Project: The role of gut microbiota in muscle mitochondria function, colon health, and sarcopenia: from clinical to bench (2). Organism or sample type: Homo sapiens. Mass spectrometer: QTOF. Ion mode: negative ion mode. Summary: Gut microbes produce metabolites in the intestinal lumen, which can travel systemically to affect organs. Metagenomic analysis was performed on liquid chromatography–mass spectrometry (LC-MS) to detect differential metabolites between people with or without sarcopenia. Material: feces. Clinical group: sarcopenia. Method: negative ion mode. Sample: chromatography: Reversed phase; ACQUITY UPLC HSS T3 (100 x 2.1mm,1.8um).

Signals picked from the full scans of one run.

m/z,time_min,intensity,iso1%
377.232,8.36,6.6e2,-
599.174,8.36,4.8e2,-
495.299,8.36,4.3e2,-
892.588,8.36,4.2e2,73
60.988,8.36,3.3e2,-
392.171,8.37,5.2e2,-
329.175,8.38,4.9e2,-
518.338,8.38,4.3e2,-
576.253,8.38,3.1e2,-
101.925,8.38,2.8e2,-
609.344,8.39,1.2e3,39
542.368,8.39,6.4e2,-
495.367,8.40,4.7e2,-
481.260,8.40,3.3e2,-
551.302,8.41,3.4e2,-
198.907,8.42,4.1e2,-
221.842,8.42,3.6e2,-
476.275,8.43,4.2e2,-
556.346,8.43,3.1e2,-
204.970,8.43,2.4e2,-
257.819,8.44,6.8e2,-
241.793,8.44,5.8e2,-
499.916,8.44,3.8e2,-
172.884,8.45,3.7e2,-
453.230,8.45,1.2e3,28
192.958,8.45,4.8e2,-
383.326,8.45,4.1e2,-
119.947,8.45,3.1e2,-
222.952,8.46,9.1e2,-
216.880,8.46,7.2e2,-
219.845,8.46,5.2e2,-
243.790,8.46,3.8e2,-
422.266,8.46,3.1e2,-
101.925,8.46,2.7e2,-
255.821,8.47,5.4e2,-
241.180,8.48,8.4e2,-
255.232,8.48,7.8e2,-
485.302,8.48,6.0e2,-
201.802,8.48,4.4e2,-
512.320,8.49,6.1e2,-
537.255,8.49,5.8e2,-
552.201,8.49,5.4e2,-
511.308,8.49,2.9e2,-
513.323,8.50,4.0e2,-
160.936,8.50,3.3e2,-
542.368,8.50,3.2e2,-
573.326,8.50,4.2e2,-
549.281,8.50,4.1e2,-
507.330,8.50,4.1e2,-
538.347,8.50,3.5e2,-
186.158,8.50,3.4e2,-
570.327,8.51,5.2e2,-
216.854,8.52,4.0e2,-
218.876,8.55,5.3e2,-
195.932,8.55,4.8e2,-
650.865,8.55,3.9e2,-
102.924,8.55,3.3e2,-
333.206,8.56,3.7e2,-
453.158,8.56,3.6e2,-
179.071,8.56,3.2e2,-
496.062,8.57,3.6e2,-
201.025,8.58,6.5e2,-
201.905,8.59,3.1e2,-
119.947,8.60,2.9e2,-
225.926,8.60,9.8e2,-
538.348,8.62,7.6e2,-
199.902,8.62,3.5e2,-
160.935,8.62,3.4e2,-
60.988,8.62,3.1e2,-
197.906,8.63,8.3e2,-
198.907,8.63,3.0e2,-
170.887,8.65,5.8e2,-
770.861,8.65,3.1e2,-
514.336,8.66,6.5e2,-
556.346,8.67,5.2e2,-
284.931,8.67,3.2e2,-
535.306,8.67,3.0e2,-
212.910,8.67,2.9e2,-
927.541,8.68,7.1e2,48
550.244,8.68,5.5e2,-
510.235,8.69,6.1e2,-
515.273,8.69,5.8e2,-
534.279,8.70,5.4e2,-
160.935,8.70,3.8e2,-
908.529,8.70,3.5e2,-
592.193,8.70,3.2e2,-
551.302,8.74,6.0e2,-
218.876,8.75,4.4e2,-
497.292,8.75,6.8e2,-
219.845,8.75,4.1e2,-
114.949,8.75,3.2e2,-
241.793,8.76,4.4e2,-
255.821,8.76,3.5e2,-
554.343,8.77,8.4e2,-
557.317,8.77,6.9e2,-
192.958,8.77,3.9e2,-
530.300,8.77,3.6e2,-
311.222,8.78,8.4e2,-
197.190,8.79,4.7e2,-
172.884,8.79,3.2e2,-
500.912,8.79,2.9e2,-
478.292,8.79,5.2e2,-
195.933,8.79,3.7e2,-
170.887,8.80,3.7e2,-
257.819,8.81,3.7e2,-
768.861,8.81,3.5e2,-
983.989,8.81,3.2e2,-
146.966,8.82,1.2e3,-
243.791,8.82,3.6e2,-
225.926,8.83,7.6e2,-
143.991,8.83,3.3e2,-
333.279,8.84,7.9e2,-
540.222,8.85,7.8e2,-
555.170,8.87,5.4e2,-
477.228,8.88,9.7e2,35
556.182,8.88,3.2e2,-
295.227,8.89,5.6e2,-
770.861,8.90,3.5e2,-
200.173,8.91,3.2e2,-
243.790,8.92,3.1e2,-
491.336,8.94,5.3e2,-
554.332,8.94,5.2e2,-
82.954,8.94,3.6e2,-
210.950,8.94,3.8e2,-
495.277,8.94,3.0e2,-
578.217,8.97,6.1e2,-
195.932,8.97,3.3e2,-
563.270,8.97,3.0e2,-
556.346,8.99,2.6e2,-
160.936,8.99,2.5e2,-
204.970,9.01,3.1e2,-
141.016,9.02,1.0e3,-
59.015,9.04,5.6e2,-
201.802,9.04,3.5e2,-
119.947,9.06,3.6e2,-
255.196,9.07,5.9e2,-
786.838,9.09,2.7e2,-
770.861,9.09,3.3e2,-
143.991,9.10,2.9e2,-
479.294,9.10,2.5e2,-
379.248,9.12,8.6e2,-
373.205,9.13,5.1e2,-
465.303,9.14,2.7e2,-
549.287,9.14,6.5e2,-
211.000,9.14,3.3e2,-
612.892,9.15,2.7e2,-
371.257,9.16,6.9e2,-
82.954,9.19,3.9e2,-
241.793,9.19,3.2e2,-
482.251,9.21,7.2e2,-
537.379,9.23,3.2e2,-
540.352,9.24,4.0e2,-
239.066,9.24,3.2e2,-
466.292,9.24,1.0e3,-
365.268,9.24,4.6e2,-
513.333,9.24,3.2e2,-
103.977,9.26,8.5e2,-
471.346,9.26,6.7e2,-
435.310,9.27,7.4e2,40
313.237,9.27,5.8e2,-
433.247,9.27,5.5e2,-
471.277,9.27,4.2e2,-
773.567,9.27,4.1e2,-
475.215,9.28,7.2e2,-
983.990,9.28,3.3e2,-
460.266,9.29,1.1e3,-
212.911,9.29,4.2e2,-
477.356,9.29,2.6e2,-
457.292,9.29,7.3e2,-
462.297,9.30,9.3e2,-
201.802,9.31,2.4e2,-
285.243,9.33,7.1e2,-
557.270,9.33,2.8e2,-
568.360,9.35,1.1e3,-
197.906,9.35,4.3e2,-
571.334,9.36,9.9e2,32
626.274,9.36,5.2e2,-
544.315,9.36,4.9e2,-
612.893,9.36,2.7e2,-
59.015,9.37,6.2e2,-
119.947,9.37,3.2e2,-
204.970,9.38,3.8e2,-
201.025,9.38,4.7e2,-
194.988,9.40,2.7e2,-
160.935,9.43,3.6e2,-
351.253,9.46,5.4e2,-
243.195,9.46,4.7e2,-
101.925,9.54,3.4e2,-
101.002,9.55,4.6e2,-
612.892,9.55,2.8e2,-
138.019,9.56,2.5e2,-
526.373,9.57,1.2e3,-
499.355,9.57,5.0e2,-
554.318,9.57,3.5e2,-
786.840,9.57,2.5e2,-
283.227,9.59,3.8e2,-
213.186,9.60,1.2e3,-
463.377,9.62,6.4e2,-
295.227,9.62,4.7e2,-
201.906,9.63,6.6e2,-
249.186,9.63,5.7e2,-
527.376,9.63,3.3e2,-
253.794,9.65,4.5e2,-
164.836,9.65,2.4e2,-
160.937,9.66,3.2e2,-
227.201,9.68,4.5e2,-
255.790,9.68,4.2e2,-
414.267,9.73,5.7e2,-
577.278,9.73,3.8e2,-
101.925,9.73,5.0e2,-
83.931,9.73,2.8e2,-
515.206,9.74,5.8e2,-
575.138,9.74,4.4e2,-
542.322,9.74,4.4e2,-
113.926,9.74,3.3e2,-
97.931,9.75,6.3e2,-
973.416,9.75,5.4e2,66
463.181,9.75,5.2e2,-
216.879,9.75,3.6e2,-
591.260,9.76,8.7e2,42
162.914,9.76,4.3e2,-
199.850,9.76,3.7e2,-
433.248,9.77,6.1e2,-
249.962,9.79,2.7e2,-
554.330,9.81,5.7e2,-
197.962,9.81,5.2e2,-
347.279,9.81,4.4e2,-
323.235,9.81,4.3e2,-
253.794,9.82,9.4e2,-
255.791,9.82,6.5e2,-
82.954,9.82,2.9e2,-
511.318,9.83,7.6e2,42
575.265,9.83,6.8e2,-
491.336,9.83,5.4e2,-
480.307,9.83,3.5e2,-
381.261,9.83,9.2e2,-
435.233,9.83,3.9e2,-
399.183,9.84,8.1e2,-
357.216,9.84,6.8e2,-
460.100,9.84,3.7e2,-
621.505,9.85,9.3e2,-
138.891,9.86,5.0e2,-
439.174,9.86,3.3e2,-
236.816,9.89,3.2e2,-
82.954,9.91,3.1e2,-
473.199,9.92,8.1e2,-
458.251,9.92,6.9e2,-
358.251,9.92,5.3e2,-
433.294,9.92,5.3e2,-
431.231,9.92,3.7e2,-
455.277,9.93,4.0e2,-
59.015,9.95,4.2e2,-
311.168,9.95,3.2e2,-
141.016,9.97,3.9e2,-
174.967,9.98,3.5e2,-
199.850,9.98,3.0e2,-
209.948,10.00,3.6e2,-
265.147,10.02,1.0e3,-
154.943,10.02,3.6e2,-
101.925,10.02,3.7e2,-
297.152,10.04,5.4e2,-
227.201,10.04,5.1e2,-
201.906,10.04,5.1e2,-
980.010,10.05,3.4e2,-
243.899,10.05,2.7e2,-
382.220,10.08,9.8e2,-
379.245,10.09,7.9e2,-
355.201,10.09,4.7e2,-
299.254,10.10,7.4e2,-
254.793,10.12,3.0e2,-
439.246,10.12,4.8e2,-
213.186,10.12,3.6e2,-
227.201,10.14,4.4e2,-
535.307,10.15,3.1e2,-
271.227,10.16,7.2e2,-
542.322,10.16,2.9e2,-
249.962,10.16,2.8e2,-
507.313,10.20,1.2e3,39
251.200,10.20,7.8e2,-
540.352,10.21,7.1e2,-
768.861,10.21,4.4e2,-
612.893,10.21,3.6e2,-
513.334,10.22,3.0e2,-
497.338,10.22,9.9e2,-
253.794,10.23,1.2e3,-
174.839,10.23,3.9e2,-
172.843,10.23,3.8e2,-
255.791,10.26,7.5e2,-
371.258,10.26,3.0e2,-
217.854,10.32,3.2e2,-
786.840,10.35,2.4e2,-
481.297,10.36,4.9e2,-
301.216,10.41,3.7e2,-
337.250,10.42,3.9e2,-
114.990,10.45,3.2e2,-
212.910,10.47,6.1e2,-
227.201,10.53,4.2e2,-
249.963,10.54,3.8e2,-
373.273,10.54,2.9e2,-
307.203,10.57,1.1e3,-
334.222,10.57,7.2e2,-
225.221,10.57,3.8e2,-
371.151,10.57,3.8e2,-
465.303,10.58,2.7e2,-
235.819,10.61,2.8e2,-
227.201,10.63,1.0e3,-
174.966,10.66,3.4e2,-
156.944,10.67,3.4e2,-
113.926,10.71,2.7e2,-
138.890,10.71,2.7e2,-
599.365,10.71,6.5e2,-
540.352,10.76,6.0e2,-
249.962,10.77,3.2e2,-
258.864,10.79,3.0e2,-
114.990,10.82,3.3e2,-
311.168,10.83,1.1e3,-
253.216,10.83,5.0e2,-
156.944,10.84,3.6e2,-
365.245,10.86,2.8e2,-
514.891,10.91,1.0e3,-
114.990,10.95,3.1e2,-
162.914,10.96,6.5e2,-
199.850,10.99,5.9e2,-
174.967,11.00,3.0e2,-
159.919,11.01,4.4e2,-
236.816,11.02,7.0e2,-
612.893,11.02,4.0e2,-
156.944,11.03,5.0e2,-
84.938,11.03,3.3e2,-
365.245,11.04,7.6e2,-
138.890,11.04,4.6e2,-
113.926,11.04,4.6e2,-
258.863,11.05,4.9e2,-
160.939,11.05,4.8e2,-
97.931,11.05,4.9e2,-
341.211,11.07,1.1e3,-
235.820,11.10,4.6e2,-
481.297,11.15,1.0e3,38
786.839,11.15,2.6e2,-
114.990,11.20,3.0e2,-
255.791,11.21,4.0e2,-
153.868,11.23,9.7e2,-
155.865,11.23,6.4e2,-
174.967,11.23,4.1e2,-
983.989,11.24,3.9e2,-
363.941,11.26,8.5e2,-
325.183,11.28,1.1e3,-
469.911,11.28,3.7e2,-
786.838,11.30,3.1e2,-
114.989,11.30,2.8e2,-
113.925,11.33,2.5e2,-
612.893,11.34,3.9e2,-
466.305,11.34,2.9e2,-
110.984,11.36,1.0e3,-
499.915,11.38,6.2e2,-
465.302,11.40,8.6e2,-
339.199,11.40,5.5e2,-
786.838,11.45,2.7e2,-
153.868,11.48,4.1e2,-
469.911,11.49,3.1e2,-
236.816,11.50,3.9e2,-
146.966,11.50,3.8e2,-
114.990,11.50,2.9e2,-
343.226,11.54,4.7e2,-
79.958,11.55,3.8e2,-
786.838,11.55,3.5e2,-
138.890,11.55,3.1e2,-
84.938,11.55,3.0e2,-
216.853,11.55,2.7e2,-
355.157,11.56,9.6e2,-
156.944,11.57,8.3e2,-
529.866,11.58,6.3e2,-
97.931,11.58,3.1e2,-
520.908,11.59,9.3e2,-
1033.473,11.59,2.7e2,-
114.989,11.61,3.3e2,-
339.199,11.62,3.7e2,-
525.323,11.64,7.9e2,-
364.937,11.65,6.8e2,-
249.963,11.69,4.7e2,-
381.172,11.71,9.2e2,-
162.913,11.71,3.4e2,-
138.890,11.71,2.8e2,-
204.970,11.72,6.1e2,-
97.931,11.72,3.4e2,-
160.938,11.73,3.8e2,-
226.978,11.76,7.6e2,-
469.911,11.76,2.7e2,-
153.868,11.78,3.8e2,-
61.989,11.79,9.9e2,-
538.336,11.79,6.2e2,-
575.266,11.79,3.7e2,-
459.346,11.79,3.5e2,-
475.342,11.79,3.0e2,-
522.341,11.79,4.0e2,-
656.882,11.80,2.7e2,-
258.864,11.82,3.0e2,-
500.912,11.83,4.7e2,-
650.865,11.84,5.1e2,-
268.953,11.85,8.7e2,-
